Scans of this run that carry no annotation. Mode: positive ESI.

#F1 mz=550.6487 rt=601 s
# above 30% of base peak
200.192 244.883 254.284 282.313 292.125 308.932 341.308 367.131 387.289 437.334 444.809 540.759 548.606 548.894

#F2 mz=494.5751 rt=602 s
# 10-30%
53.965 90.972 158.963 220.917 223.921 226.954 288.915 303.207
# above 30% of base peak
209.146 241.927 338.878 360.853 461.270 492.545

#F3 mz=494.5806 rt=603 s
# 10-30%
116.080 156.134 240.911 242.911 270.303 345.202 357.155 382.850 383.874 424.721 466.297 477.513
# above 30% of base peak
158.964 492.549

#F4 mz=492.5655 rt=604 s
# above 30% of base peak
240.269 240.917 241.922 242.282 280.912 308.954 319.239 330.882 384.829 443.544 489.300 490.329 490.416 490.523

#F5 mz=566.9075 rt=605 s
# below 10%
133.096 140.964 212.828 222.920 230.937 240.916 324.378 510.574 532.350
# 10-30%
226.991 238.955 282.319
# above 30% of base peak
158.963 226.950

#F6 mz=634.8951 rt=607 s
# below 10%
130.141 176.090 256.270 390.850 405.314 411.264 424.878 466.559 467.540 633.384 634.896
# 10-30%
158.964 362.915
# above 30% of base peak
226.951

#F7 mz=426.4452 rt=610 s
# 10-30%
109.104 135.007 201.144 257.078 263.903
# above 30% of base peak
111.116 149.141 165.091 166.098 171.177 177.089 275.058 322.294 342.838

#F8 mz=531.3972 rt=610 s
# above 30% of base peak
123.115 133.101 158.969 177.127 189.134 284.113 327.145 349.902 352.355 390.870 400.373 449.260 513.361 529.381

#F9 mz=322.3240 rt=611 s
# above 30% of base peak
97.052 110.059 111.070 120.079 123.041 155.113 160.109 219.102 229.192 242.181 266.147 278.691 303.154 320.278

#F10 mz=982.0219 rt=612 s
# 10-30%
500.458 503.513 503.557 575.129 669.290 678.653 709.281 733.147 800.284 848.668 860.688
# above 30% of base peak
502.496 503.496 504.504

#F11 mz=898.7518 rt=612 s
# 10-30%
207.992 258.771 279.166 351.172 361.334 394.658 430.342 700.555 722.682 728.723 789.790
# above 30% of base peak
418.402 419.353 419.417

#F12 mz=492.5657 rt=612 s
# above 30% of base peak
108.085 125.132 158.969 172.108 216.930 222.913 240.920 242.285 312.879 374.691 394.698 400.856 436.505 490.483

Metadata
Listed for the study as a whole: Acropora yongei, Pocillopora damicornis, Bryopsis, Halimeda
Mass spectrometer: maXis
Method: maXis instrument
Data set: coral-algae laboratory interaction experiments
Tags: coral, algae
